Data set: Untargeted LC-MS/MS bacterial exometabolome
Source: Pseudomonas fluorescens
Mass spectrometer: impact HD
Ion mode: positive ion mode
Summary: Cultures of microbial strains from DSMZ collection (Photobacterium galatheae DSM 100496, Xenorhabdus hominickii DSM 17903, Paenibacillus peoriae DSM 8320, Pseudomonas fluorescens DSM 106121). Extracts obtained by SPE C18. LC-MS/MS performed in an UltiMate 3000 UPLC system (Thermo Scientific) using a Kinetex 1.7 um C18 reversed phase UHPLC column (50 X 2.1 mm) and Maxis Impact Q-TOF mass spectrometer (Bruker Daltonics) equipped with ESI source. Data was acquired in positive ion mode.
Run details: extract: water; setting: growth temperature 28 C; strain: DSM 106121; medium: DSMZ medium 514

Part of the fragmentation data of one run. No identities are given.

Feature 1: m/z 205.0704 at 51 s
91.008[107]|100.965[72]|103.011[24]|105.027[30]|115.013[202]|116.016[47]|117.020[144]|118.025[999]|118.978[88]|119.027[78]|130.027[220]|132.043[323]|133.045[25]|136.992[52]|137.994[20]|138.989[33]|140.013[20]|142.028[210]|143.037[496]|144.010[27]|144.045[488]|145.048[64]|146.024[858]|147.027[84]|159.059[165]|160.044[42]|170.028[187]|171.031[23]|188.043[116]

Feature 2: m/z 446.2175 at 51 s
83.996[54]|86.012[132]|86.049[187]|101.029[26]|102.011[65]|129.026[45]|129.063[42]|130.012[108]|143.047[136]|143.082[999]|144.086[99]|147.040[22]|148.026[406]|155.050[28]|159.043[56]|163.042[57]|170.012[92]|171.045[176]|171.081[500]|172.086[27]|187.042[149]|189.056[59]|197.100[26]|199.044[24]|199.078[22]|201.095[38]|205.055[452]|206.058[58]|215.115[27]|242.128[50]|245.055[40]|258.088[49]|271.160[22]|272.139[23]|276.100[477]|277.105[61]

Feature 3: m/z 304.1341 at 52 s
69.978[58]|72.028[27]|73.973[170]|83.995[39]|84.992[29]|85.976[44]|86.012[63]|86.049[862]|87.052[40]|99.012[162]|99.995[80]|102.011[35]|115.993[24]|116.029[44]|117.024[61]|127.012[272]|127.995[181]|128.031[26]|132.064[999]|133.067[110]|143.082[543]|144.083[39]|145.026[473]|146.029[70]|155.016[21]|155.048[27]|159.079[43]|171.082[57]|173.025[178]|183.081[63]|189.056[23]|189.096[207]|201.094[28]|218.994[22]|240.116[66]

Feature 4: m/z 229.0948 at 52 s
72.029[312]|83.996[999]|85.000[72]|104.989[23]|118.046[102]|118.977[22]|120.041[22]|138.055[86]|149.025[24]|183.084[169]

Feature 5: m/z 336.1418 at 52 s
83.996[44]|86.012[328]|86.049[34]|87.016[27]|103.010[29]|112.044[38]|114.013[20]|120.041[565]|121.044[49]|130.013[35]|150.026[20]|157.074[32]|171.045[32]|189.058[999]|190.062[72]|233.106[23]|241.107[34]|258.137[57]|286.133[60]

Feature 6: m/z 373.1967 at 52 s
83.996[216]|86.012[470]|86.049[296]|87.992[39]|102.011[180]|116.028[48]|129.027[40]|132.064[180]|136.002[41]|139.014[69]|141.065[67]|142.015[44]|143.046[381]|147.043[107]|155.049[77]|157.028[44]|166.055[113]|171.046[489]|172.047[44]|181.031[338]|181.068[46]|183.082[73]|187.079[48]|199.044[168]|199.116[48]|201.097[228]|212.067[82]|217.057[118]|227.043[62]|227.117[40]|245.053[55]|247.107[102]|260.104[999]|261.106[93]|294.131[43]|373.200[55]

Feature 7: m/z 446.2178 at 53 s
83.997[35]|86.012[64]|86.049[184]|101.028[21]|102.011[46]|129.028[76]|129.064[45]|130.012[186]|143.045[101]|143.082[999]|144.086[94]|148.026[287]|149.029[27]|155.050[21]|159.045[57]|163.043[24]|170.015[60]|171.045[106]|171.082[377]|172.085[49]|173.024[32]|181.027[22]|183.083[26]|187.043[147]|189.060[35]|197.103[35]|201.095[40]|205.056[423]|206.058[35]|217.056[37]|227.041[31]|242.130[53]|245.055[30]|258.089[48]|276.100[342]|277.104[51]

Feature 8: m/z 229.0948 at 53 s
72.029[292]|83.996[999]|85.000[37]|113.067[24]|118.045[101]|138.054[96]|155.085[51]|183.083[209]

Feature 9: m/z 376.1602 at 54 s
83.996[574]|86.012[228]|86.048[678]|87.992[109]|102.011[508]|132.064[636]|136.002[104]|139.015[192]|141.066[162]|143.046[213]|154.016[124]|155.048[167]|156.068[72]|157.028[73]|166.054[148]|171.045[206]|181.032[999]|181.069[115]|182.017[155]|183.083[163]|187.080[136]|199.044[689]|200.047[75]|201.096[585]|202.098[72]|209.029[68]|212.065[231]|217.057[440]|218.059[71]|227.043[268]|229.095[139]|245.056[70]|247.107[287]|260.103[163]|261.107[216]|294.129[115]

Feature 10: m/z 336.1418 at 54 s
83.996[114]|86.013[495]|86.050[36]|102.010[26]|103.012[45]|110.029[24]|112.045[48]|120.040[725]|121.044[77]|130.013[80]|150.030[28]|157.073[24]|189.058[999]|190.061[109]|199.078[31]|227.079[33]|241.107[84]|258.137[108]|269.111[25]|286.131[81]

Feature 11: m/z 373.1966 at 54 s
83.996[162]|86.012[512]|86.049[206]|102.011[179]|114.016[45]|116.030[28]|129.028[42]|132.064[184]|136.003[37]|139.016[53]|141.066[36]|143.045[392]|143.082[35]|147.040[111]|153.030[36]|154.017[31]|155.048[60]|166.053[69]|171.045[485]|173.059[39]|181.030[206]|183.085[47]|199.044[180]|199.116[60]|201.097[157]|212.064[50]|217.055[62]|227.040[45]|227.114[39]|229.095[49]|247.106[81]|260.104[999]|261.107[106]|294.129[30]|311.099[40]|373.197[47]

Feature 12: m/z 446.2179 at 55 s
70.012[32]|83.997[40]|86.011[78]|86.049[135]|102.011[57]|129.028[78]|129.064[55]|130.010[109]|143.045[65]|143.082[999]|144.086[89]|148.026[392]|170.012[94]|171.046[104]|171.081[362]|172.085[66]|173.023[54]|187.043[137]|189.059[54]|199.044[27]|201.096[44]|205.055[450]|206.059[44]|217.058[75]|230.088[34]|231.075[37]|242.128[42]|243.130[35]|245.056[40]|258.091[43]|272.103[27]|276.101[249]|286.089[27]|303.072[26]|332.131[32]|428.210[35]

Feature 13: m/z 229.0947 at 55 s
72.029[267]|83.997[999]|84.997[38]|110.052[25]|113.066[29]|118.046[60]|138.055[81]|141.066[22]|155.084[39]|183.084[228]

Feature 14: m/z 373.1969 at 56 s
83.996[169]|86.012[453]|86.049[240]|102.011[136]|114.013[69]|116.029[38]|130.048[34]|132.065[160]|136.002[36]|139.015[52]|141.066[51]|142.014[42]|143.046[368]|143.081[38]|147.041[143]|153.032[54]|155.047[37]|166.055[44]|171.046[363]|172.032[44]|172.047[44]|181.032[211]|182.014[34]|183.086[67]|187.078[57]|197.103[34]|199.043[101]|199.117[60]|201.096[101]|217.057[67]|227.043[33]|229.096[35]|247.108[47]|260.104[999]|261.107[79]|373.196[43]

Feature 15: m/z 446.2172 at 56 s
83.997[70]|84.032[71]|86.013[110]|86.049[298]|101.029[59]|102.012[88]|127.047[94]|129.027[96]|129.063[79]|130.012[159]|143.046[131]|143.082[999]|144.085[75]|145.026[68]|148.026[478]|159.045[111]|170.014[71]|171.045[117]|171.081[403]|172.087[55]|181.031[85]|183.083[86]|187.043[260]|189.062[54]|199.045[103]|199.080[50]|205.055[550]|206.055[54]|217.056[165]|218.062[49]|229.093[64]|242.131[82]|245.054[91]|276.101[330]|277.102[57]|332.129[62]

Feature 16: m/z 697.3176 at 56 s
70.013[105]|127.048[434]|155.047[380]|156.051[44]|171.045[55]|199.082[49]|227.079[91]|244.104[103]|250.097[65]|268.109[155]|284.107[72]|301.136[39]|325.135[59]|341.134[36]|357.163[37]|373.161[342]|374.160[70]|397.165[45]|414.192[178]|415.193[55]|454.219[39]|469.195[41]|474.251[37]|511.249[165]|512.248[38]|543.237[404]|544.243[114]|550.264[41]|551.245[138]|608.267[53]|622.031[60]|640.292[166]|641.301[46]|679.311[60]|680.306[36]|697.318[999]

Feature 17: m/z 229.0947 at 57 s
72.030[218]|83.996[999]|84.032[23]|96.034[26]|112.993[22]|113.067[35]|118.045[87]|120.043[33]|129.025[21]|130.015[21]|134.960[29]|138.056[73]|141.066[40]|155.085[50]|181.070[34]|183.083[217]|185.041[21]

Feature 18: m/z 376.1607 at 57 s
83.996[824]|86.012[279]|86.049[630]|87.991[221]|97.979[93]|102.011[761]|116.029[158]|130.012[153]|132.065[502]|136.004[125]|139.014[209]|141.066[153]|143.045[128]|153.031[92]|154.015[166]|155.049[235]|157.027[139]|166.055[212]|171.046[237]|172.029[192]|181.030[999]|182.013[174]|182.034[102]|183.084[181]|187.078[107]|197.103[213]|199.044[739]|201.097[494]|212.064[105]|217.057[883]|227.043[223]|243.111[131]|245.054[160]|247.104[320]|260.102[204]|261.106[168]

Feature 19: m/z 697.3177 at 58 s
70.014[80]|127.048[499]|155.047[385]|156.049[49]|187.042[45]|187.080[41]|189.058[42]|211.082[45]|227.081[114]|244.107[97]|250.100[71]|268.108[139]|284.106[86]|286.122[50]|325.135[121]|357.160[54]|373.162[318]|374.163[44]|397.160[79]|414.190[128]|422.198[46]|436.173[39]|454.222[74]|511.249[146]|512.251[56]|533.234[53]|543.237[358]|544.243[104]|551.241[108]|552.246[45]|608.272[40]|609.269[38]|640.291[180]|641.297[93]|679.305[82]|697.318[999]

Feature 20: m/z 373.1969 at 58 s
83.997[341]|86.013[422]|86.049[401]|87.992[53]|102.011[472]|116.029[129]|129.027[66]|129.064[80]|132.064[234]|139.015[84]|141.068[58]|143.046[393]|147.042[246]|153.030[72]|154.015[103]|155.047[102]|157.029[73]|166.056[53]|171.045[563]|181.031[421]|182.013[73]|183.084[86]|197.100[136]|199.044[288]|199.120[67]|201.096[197]|212.067[68]|217.058[401]|243.112[76]|245.057[56]|247.107[128]|260.104[999]|261.109[117]|312.094[55]|371.221[55]|373.196[59]

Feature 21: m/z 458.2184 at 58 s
70.013[242]|72.030[72]|86.049[71]|102.011[109]|116.029[78]|127.048[999]|129.064[109]|133.022[60]|155.048[970]|156.052[69]|159.046[72]|169.028[94]|169.103[125]|173.060[209]|175.080[65]|183.084[209]|187.044[132]|187.078[166]|199.080[105]|201.097[148]|211.083[98]|213.060[93]|215.115[103]|227.079[150]|229.095[71]|230.090[340]|256.107[56]|266.099[89]|270.087[82]|272.140[92]|284.107[313]|286.119[63]|313.133[57]|341.132[93]|401.194[123]|458.219[119]

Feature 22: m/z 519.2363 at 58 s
86.049[437]|102.009[117]|127.011[182]|127.047[131]|143.082[138]|145.025[591]|147.041[330]|148.025[102]|155.048[103]|159.042[134]|171.044[164]|173.024[463]|182.052[136]|183.083[172]|189.057[109]|197.098[117]|198.060[156]|215.113[354]|216.073[86]|229.094[246]|230.052[109]|240.112[101]|241.060[144]|243.110[109]|244.071[279]|258.123[165]|259.072[287]|260.073[87]|262.083[999]|286.121[117]|293.092[105]|302.117[91]|373.158[130]|375.179[189]|450.152[133]|519.237[123]

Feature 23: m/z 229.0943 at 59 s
72.029[367]|72.886[43]|83.996[999]|84.994[41]|102.010[43]|104.991[45]|110.055[46]|118.048[123]|138.054[150]|149.027[54]|150.933[45]|155.083[92]|183.083[433]|185.043[76]

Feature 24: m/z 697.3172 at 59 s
127.048[542]|128.050[42]|155.047[495]|156.051[48]|171.044[68]|199.079[52]|227.079[97]|244.106[87]|250.097[60]|268.109[102]|284.106[68]|301.134[33]|325.136[97]|341.132[60]|357.167[42]|373.160[342]|374.166[74]|379.147[34]|397.157[69]|414.189[100]|430.182[38]|454.217[75]|511.211[44]|511.251[157]|512.250[52]|514.222[44]|533.233[35]|543.238[393]|544.236[74]|551.244[100]|608.260[54]|622.032[80]|640.292[194]|641.299[69]|679.310[67]|697.318[999]

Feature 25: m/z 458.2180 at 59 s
70.013[253]|83.996[64]|86.048[59]|102.010[65]|118.045[50]|127.048[999]|129.065[147]|139.049[56]|141.029[56]|155.048[907]|156.048[83]|159.043[112]|169.100[75]|173.061[176]|175.078[74]|183.083[86]|185.063[62]|187.043[127]|187.076[86]|199.081[158]|201.097[123]|212.080[72]|213.063[98]|215.113[85]|227.078[205]|229.094[67]|230.090[303]|244.070[50]|256.108[124]|266.096[94]|284.107[271]|286.121[86]|341.130[118]|401.195[138]|402.193[53]|458.212[48]

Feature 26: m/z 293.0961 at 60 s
83.995[167]|91.007[54]|95.003[25]|110.029[23]|119.008[116]|120.039[79]|121.024[21]|123.004[190]|125.032[32]|128.012[24]|129.066[51]|132.006[22]|132.923[50]|136.038[999]|137.043[153]|146.026[96]|147.007[61]|150.934[92]|153.030[29]|165.022[266]|168.950[29]|173.930[23]|174.025[177]|175.007[22]|182.052[95]|191.946[37]|202.059[72]|247.087[53]

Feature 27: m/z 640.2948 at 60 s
70.014[74]|86.012[46]|127.048[97]|155.048[202]|165.070[46]|171.046[79]|183.049[48]|187.045[95]|187.079[416]|217.058[40]|229.098[41]|244.105[146]|260.104[38]|266.096[89]|268.108[112]|284.103[142]|285.107[40]|286.122[82]|315.154[47]|325.136[62]|333.139[87]|339.151[58]|340.155[67]|341.174[74]|357.125[53]|357.165[484]|358.169[93]|379.148[122]|396.179[51]|436.180[52]|454.223[999]|455.226[216]|511.247[204]|512.250[46]|622.281[47]|640.297[172]

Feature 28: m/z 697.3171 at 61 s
70.013[73]|127.047[427]|155.048[587]|156.051[40]|187.042[47]|199.081[73]|227.079[84]|228.074[65]|244.107[71]|250.096[47]|258.087[58]|268.109[136]|284.107[81]|325.135[75]|341.131[58]|355.148[41]|357.166[45]|373.160[299]|374.167[40]|397.159[87]|398.164[49]|414.190[118]|415.194[47]|430.186[43]|454.190[43]|454.226[88]|511.245[119]|525.228[47]|543.237[361]|544.244[113]|545.242[40]|551.243[90]|640.296[201]|641.296[47]|679.303[69]|697.317[999]

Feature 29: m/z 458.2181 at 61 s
70.014[197]|83.996[59]|86.049[78]|118.045[124]|127.048[914]|128.051[91]|129.063[100]|155.048[999]|156.051[88]|156.070[52]|159.043[114]|169.103[72]|173.063[98]|175.075[66]|183.084[70]|185.063[70]|187.042[160]|187.080[55]|199.080[145]|201.096[162]|212.079[60]|213.061[57]|215.112[97]|227.081[155]|230.090[218]|240.111[55]|256.110[131]|266.092[129]|268.109[73]|281.085[62]|284.106[184]|286.124[86]|341.134[106]|383.179[46]|401.193[168]|458.220[85]

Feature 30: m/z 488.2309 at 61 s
67.997[31]|83.996[40]|86.012[393]|86.049[165]|102.010[47]|127.047[47]|129.066[47]|130.011[82]|141.030[51]|143.046[383]|143.082[179]|144.047[39]|144.085[39]|147.039[35]|148.026[82]|155.049[66]|170.012[44]|171.045[467]|171.081[37]|172.049[37]|187.043[109]|187.079[35]|189.059[178]|190.060[37]|201.097[69]|203.078[43]|205.056[297]|206.058[43]|215.113[39]|227.044[31]|258.085[30]|261.132[43]|318.115[999]|319.119[195]|320.120[35]|359.102[46]

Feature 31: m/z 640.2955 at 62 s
70.013[93]|127.048[78]|155.046[83]|165.073[45]|171.043[99]|173.064[42]|183.046[43]|187.043[111]|187.080[290]|189.059[41]|211.085[42]|244.107[150]|250.098[40]|260.103[72]|266.088[35]|268.110[66]|284.106[115]|333.141[71]|334.147[38]|339.153[62]|341.167[84]|357.165[360]|358.167[65]|379.155[53]|383.187[34]|396.181[50]|408.180[42]|414.189[38]|436.176[108]|454.222[999]|455.226[214]|485.229[66]|511.248[173]|512.248[36]|622.287[45]|640.291[167]

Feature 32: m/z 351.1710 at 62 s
70.014[442]|86.012[624]|86.049[761]|90.008[177]|110.028[201]|115.046[229]|120.040[164]|127.047[455]|129.064[187]|136.039[199]|141.030[142]|143.046[730]|143.082[999]|155.048[280]|159.040[247]|171.047[569]|171.081[180]|172.077[159]|177.073[137]|182.054[135]|187.043[135]|192.937[141]|198.056[147]|215.085[479]|232.120[272]|239.080[146]|247.085[143]|261.993[347]|265.071[138]|266.108[908]|268.110[302]|269.108[146]|300.099[142]|325.134[320]|326.136[304]|343.157[209]

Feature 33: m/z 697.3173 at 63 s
70.014[51]|127.048[539]|155.047[511]|156.058[40]|171.044[91]|199.080[55]|211.081[42]|227.080[115]|244.108[85]|245.092[39]|250.097[79]|268.109[242]|284.106[42]|286.122[56]|325.136[129]|351.150[38]|357.164[43]|369.167[38]|373.161[383]|374.158[97]|397.165[69]|414.187[54]|422.196[39]|430.189[57]|436.175[36]|454.222[111]|511.245[88]|533.232[42]|543.239[400]|544.247[91]|551.245[98]|608.269[40]|640.293[187]|641.291[101]|679.311[55]|697.320[999]

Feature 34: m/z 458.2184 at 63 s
70.014[291]|102.010[107]|118.045[129]|127.047[847]|128.053[104]|129.064[182]|141.030[54]|155.048[999]|156.055[68]|159.044[72]|169.100[53]|171.044[48]|173.061[55]|175.075[75]|183.084[135]|185.067[90]|187.042[244]|187.077[97]|189.057[63]|197.103[50]|199.079[164]|201.098[105]|213.062[112]|215.081[44]|227.079[164]|228.079[58]|230.090[229]|256.108[84]|266.093[110]|272.139[43]|284.104[237]|285.108[71]|286.123[110]|341.132[51]|401.193[120]|458.223[92]

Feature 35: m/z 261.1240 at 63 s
83.996[601]|84.035[51]|86.049[461]|89.916[57]|98.931[999]|99.980[37]|102.011[49]|110.029[321]|114.015[39]|116.945[384]|118.978[136]|130.011[186]|130.984[41]|132.063[157]|132.994[38]|134.959[440]|136.993[118]|137.994[48]|138.979[46]|139.015[45]|142.016[71]|152.973[134]|156.041[58]|158.959[59]|167.049[277]|169.051[40]|170.087[60]|173.035[38]|176.960[116]|180.995[39]|194.975[80]|195.048[327]|198.086[274]|202.997[72]|227.089[53]|233.035[47]

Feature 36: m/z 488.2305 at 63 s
83.995[41]|86.012[320]|86.050[71]|102.012[59]|129.063[46]|130.013[51]|143.046[359]|143.082[264]|144.048[28]|144.087[42]|147.078[24]|148.025[98]|155.048[32]|157.028[24]|159.044[24]|167.050[33]|169.027[28]|171.045[513]|172.049[45]|185.027[27]|185.061[43]|187.044[91]|189.058[231]|197.065[24]|199.044[25]|203.075[44]|205.056[245]|226.097[25]|245.054[44]|272.100[31]|286.120[25]|300.099[34]|310.085[28]|318.114[999]|319.118[159]|373.156[26]

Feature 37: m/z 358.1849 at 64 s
67.997[23]|70.013[269]|83.995[28]|84.032[23]|86.013[25]|86.049[106]|102.012[35]|104.991[279]|114.018[30]|126.015[33]|129.029[26]|129.062[43]|130.013[38]|132.062[26]|133.023[58]|143.046[27]|148.026[86]|163.043[292]|164.047[31]|167.053[26]|171.047[39]|180.082[71]|181.068[118]|183.118[68]|197.100[45]|208.081[95]|210.069[23]|226.097[43]|227.079[66]|237.087[23]|244.109[29]|245.092[999]|246.097[61]|317.025[33]|317.086[29]|339.186[58]

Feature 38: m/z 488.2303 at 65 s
86.012[285]|86.049[100]|87.016[31]|102.012[41]|127.048[34]|129.064[23]|130.011[68]|130.049[30]|143.045[309]|143.083[184]|148.025[99]|155.045[36]|159.044[47]|170.014[53]|171.045[396]|171.082[21]|172.050[51]|187.044[81]|189.058[242]|190.060[24]|203.075[48]|205.055[193]|215.116[24]|217.057[69]|226.099[29]|231.079[33]|244.067[21]|244.105[23]|245.058[53]|261.124[21]|262.124[23]|300.098[38]|318.113[999]|319.118[172]|320.117[35]|373.163[27]

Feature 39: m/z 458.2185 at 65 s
70.014[167]|72.029[62]|86.051[104]|102.011[93]|116.029[80]|118.045[137]|127.048[974]|128.053[111]|129.063[162]|141.033[76]|155.048[999]|156.051[128]|157.028[70]|159.045[143]|173.061[115]|175.076[60]|181.104[82]|183.084[69]|187.045[153]|189.059[86]|199.081[284]|201.096[119]|213.063[136]|215.113[205]|227.079[143]|230.090[242]|256.108[73]|266.097[92]|284.106[383]|286.123[208]|304.137[68]|341.129[111]|355.186[71]|368.135[109]|401.190[149]|458.217[127]

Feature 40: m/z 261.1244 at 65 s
83.011[51]|83.996[496]|86.049[357]|87.053[43]|95.999[70]|98.931[999]|100.962[61]|110.029[402]|111.014[92]|116.945[709]|118.978[140]|122.019[41]|130.010[192]|132.062[120]|134.960[520]|136.990[98]|142.016[190]|150.026[64]|152.073[72]|152.975[152]|158.946[41]|158.964[100]|159.059[44]|167.050[286]|170.034[56]|176.978[132]|179.014[45]|194.971[84]|194.991[91]|195.049[197]|198.086[141]|201.040[52]|215.021[52]|221.010[73]|227.090[61]|244.097[112]
